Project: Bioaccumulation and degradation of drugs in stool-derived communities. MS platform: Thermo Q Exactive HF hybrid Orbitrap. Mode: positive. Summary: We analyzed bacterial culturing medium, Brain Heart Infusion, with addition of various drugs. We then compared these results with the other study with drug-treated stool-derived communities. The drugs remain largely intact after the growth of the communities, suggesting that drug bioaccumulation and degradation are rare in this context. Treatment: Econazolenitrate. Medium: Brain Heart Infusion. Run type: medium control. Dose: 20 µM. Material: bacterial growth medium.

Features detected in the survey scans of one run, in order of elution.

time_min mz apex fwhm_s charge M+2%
0.53 166.0975 1.2e6 3 - -
0.53 239.1392 1.2e6 3 - -
0.53 209.1286 9.8e5 9 - -
0.53 291.1704 7.3e5 3 - -
0.53 226.1075 6.7e5 3 - -
0.53 211.1079 6.1e5 10 - -
0.53 265.1549 5.3e5 2 - -
0.53 267.1342 5.1e5 4 - -
0.53 324.1918 4.9e5 3 - -
0.53 142.1228 4.4e5 6 - -
0.53 207.1243 4.1e5 5 - -
0.53 92.0373 4.1e5 6 - -
0.53 99.0141 4.0e5 4 - -
0.54 257.1861 3.7e6 4 1 -
0.54 356.2546 3.2e6 3 1 -
0.54 169.0973 3.1e6 2 - -
0.54 185.1285 1.9e6 5 - -
0.54 112.0760 1.7e6 4 - -
0.54 230.1389 1.4e6 7 - -
0.54 398.2290 1.2e6 2 - -
0.54 275.1391 1.2e6 5 - -
0.54 98.0604 1.1e6 5 - -
0.54 158.1176 1.0e6 9 - -
0.54 243.1704 9.4e5 3 - -
0.54 171.1129 9.1e5 2 - -
0.54 342.2389 8.1e5 4 - -
0.54 225.1235 7.8e5 5 - -
0.54 312.0643 6.9e5 2 - -
0.54 300.1345 6.6e5 3 - -
0.54 212.1282 6.0e5 3 - -
0.54 390.2390 5.8e5 3 - -
0.54 185.0745 5.7e5 3 - -
0.54 299.1602 5.6e5 3 - -
0.54 180.1132 5.5e5 4 - -
0.54 289.1759 5.4e5 3 - -
0.54 150.0584 5.3e5 13 - -
0.54 343.2233 5.2e5 3 - -
0.54 475.2584 5.0e5 2 - -
0.54 237.1235 4.9e5 7 - -
0.54 275.1603 4.6e5 3 - -
0.54 303.0098 4.5e5 2 - -
0.54 289.1578 4.4e5 3 - -
0.54 279.1703 4.3e5 3 - -
0.54 273.1444 4.2e5 3 - -
0.54 305.1862 3.7e5 4 - -
0.54 277.1549 3.6e5 3 - -
0.54 203.0851 3.5e5 2 - -
0.54 303.1705 3.4e5 3 - -
0.54 368.0909 3.4e5 2 - -
0.55 384.2132 3.5e6 2 1 -
0.55 452.1829 1.3e6 2 1 -
0.55 227.0114 1.3e6 3 - -
0.55 116.0821 5.7e5 2 - -
0.55 223.1077 5.5e5 3 - -
0.55 259.1654 4.6e5 3 - -
0.55 321.1810 4.5e5 4 - -
0.55 241.1182 3.9e5 5 - -
0.55 410.2286 3.7e5 2 - -
0.55 82.0656 3.4e5 4 - -
0.55 169.0609 1.7e6 2 - -
0.55 152.0343 1.5e6 2 - -
0.55 301.2123 1.3e6 2 - -
0.55 241.0273 1.1e6 3 - -
0.55 453.3074 1.0e6 4 - -
0.55 402.0748 9.4e5 2 - -
0.55 258.1461 8.6e5 8 - -
0.55 232.0640 8.0e5 5 - -
0.55 233.9881 7.4e5 2 - -
0.55 406.1951 6.4e5 3 - -
0.55 239.1489 6.0e5 2 - -
0.55 269.1860 5.0e5 7 - -
0.55 280.1271 4.6e5 2 - -
0.55 264.1232 4.3e5 2 - -
0.55 207.0878 3.9e5 2 - -
0.55 344.2277 3.8e5 2 - -
0.56 117.0059 3.5e6 2 - -
0.56 128.5139 3.5e6 1 - -
0.56 196.9566 2.8e6 4 - -
0.56 217.9773 2.4e6 3 - -
0.56 175.9827 2.2e6 11 - -
0.56 158.0635 1.8e6 3 - -
0.56 167.0816 1.5e6 2 - -
0.56 199.1442 1.1e6 2 - -
0.56 198.1126 6.6e5 2 - -
0.56 176.9508 1.1e6 3 - -
0.57 126.4943 4.7e6 2 - -
0.57 147.0075 2.8e6 3 - -
0.57 324.8763 1.8e6 3 - -
0.57 134.9564 1.5e6 11 - -
0.57 439.0619 8.1e5 1 - -
0.57 152.1071 7.0e5 4 - -
0.58 252.1232 4.5e6 6 - -
0.58 178.0897 4.4e6 3 - -
0.58 287.1966 3.5e6 4 - -
0.58 365.9027 2.9e6 3 - -
0.58 111.0636 2.6e6 4 - -
0.58 97.0400 2.3e6 5 - -
0.58 319.1863 1.9e6 5 - -
0.58 292.1039 1.1e6 4 - -
0.58 221.9732 2.9e6 3 - -
0.58 212.0918 1.6e6 5 - -
0.58 223.9684 1.5e6 7 - -
0.59 145.9857 3.9e6 4 - -
0.59 165.5012 2.7e6 3 - -
0.59 81.0138 2.5e6 4 - -
0.59 260.9559 2.0e6 3 - -
0.59 164.0741 1.1e6 3 - -
0.59 104.9257 8.9e5 3 - -
0.60 159.0391 3.7e6 5 - -
0.60 62.0190 3.7e6 7 - -
0.60 402.8903 3.1e6 5 - -
0.60 274.1838 1.8e6 6 - -
0.60 161.0268 1.8e6 6 - -
0.60 62.9905 3.3e6 7 - -
0.60 63.0070 2.6e6 7 - -
0.61 83.0216 1.5e6 5 - -
0.61 257.9630 3.1e6 6 - -
0.61 246.9313 2.8e6 4 - -
0.61 373.0077 2.4e6 2 - -
0.61 255.9631 2.2e6 6 - -
0.61 297.9631 1.9e6 4 - -
0.62 83.0166 1.9e6 8 - -
0.62 157.5882 1.1e6 3 - -
0.63 65.9941 2.2e6 6 - -
0.63 96.0480 1.4e6 6 - -
0.64 124.0758 4.4e6 7 - -
0.64 157.0008 1.7e6 3 - -
0.64 168.1020 1.3e6 4 - -
0.64 154.7058 1.0e6 3 - -
0.65 273.1809 2.2e6 10 - -
0.65 162.0775 2.8e6 5 - -
0.66 154.0863 4.2e6 9 - -
0.66 146.0601 2.7e6 5 - -
0.66 115.0504 2.6e6 5 - -
0.66 181.0971 2.0e6 5 - -
0.66 158.0419 1.3e6 3 - -
0.67 160.0969 2.5e6 5 - -
0.67 204.1231 2.4e6 5 - -
0.67 324.8767 1.1e6 4 - -
0.67 453.3075 1.9e6 4 - -
0.67 365.9031 1.3e6 4 - -
0.67 174.1125 1.2e6 4 - -
0.68 186.0761 2.1e6 4 - -
0.68 104.0709 1.5e6 7 - -
0.68 170.0812 1.1e6 3 - -
0.68 384.2494 9.7e5 4 - -
0.69 305.1707 3.7e6 7 - -
0.69 339.1375 3.0e6 4 - -
0.69 336.1666 1.3e6 3 - -
0.69 456.0518 1.2e6 2 - -
0.69 186.1125 8.4e5 4 - -
0.70 138.0914 3.1e6 8 - -
0.70 292.1036 9.3e5 4 - -
0.70 439.2915 9.2e5 3 - -
0.70 313.1437 5.7e5 52 - -
0.70 165.1023 5.4e5 4 - -
0.71 259.1653 1.7e6 12 - -
0.71 301.1183 1.6e6 4 - -
0.71 378.0383 1.4e6 2 - -
0.71 220.9761 1.3e6 8 - -
0.71 361.0481 9.7e5 3 - -
0.71 285.1810 9.4e5 4 - -
0.71 275.1601 9.0e5 5 - -
0.71 277.9894 8.8e5 2 - -
0.71 257.0243 8.8e5 3 - -
0.71 233.0955 8.5e5 5 - -
0.71 402.0748 8.3e5 2 - -
0.71 135.0554 8.2e5 3 - -
0.71 283.1055 8.2e5 3 - -
0.71 176.9508 7.5e5 3 - -
0.71 164.0932 6.7e5 3 - -
0.71 293.1132 6.2e5 3 - -
0.71 365.1708 6.1e5 4 - -
0.71 108.0008 5.9e5 5 - -
0.71 172.1332 5.2e5 2 - -
0.71 108.0447 2.1e6 4 - -
0.71 80.0277 1.8e6 2 - -
0.71 204.0868 1.3e6 2 - -
0.71 299.0326 7.3e5 2 - -
0.71 419.0647 6.2e5 3 - -
0.72 149.0710 3.9e6 5 - -
0.72 117.0059 3.3e6 4 - -
0.72 188.0919 1.4e6 4 - -
0.72 139.9879 1.4e6 19 - -
0.72 221.9680 1.1e6 7 - -
0.72 239.1390 6.8e5 10 - -
0.72 177.1023 5.4e5 5 - -
0.72 292.0299 5.4e5 3 - -
0.72 112.0182 5.0e5 7 - -
0.72 226.1187 4.6e5 2 - -
0.72 147.0917 4.3e5 6 - -
0.72 305.8995 3.5e5 11 - -
0.72 128.5139 2.5e6 6 - -
0.72 207.1857 2.3e6 4 1 -
0.72 421.2445 2.0e6 3 - -
0.72 236.0952 1.4e6 4 - -
0.72 241.0820 1.3e6 2 - -
0.72 201.9758 9.6e5 6 - -
0.72 384.0330 7.1e5 4 - -
0.72 280.1655 6.8e5 4 - -
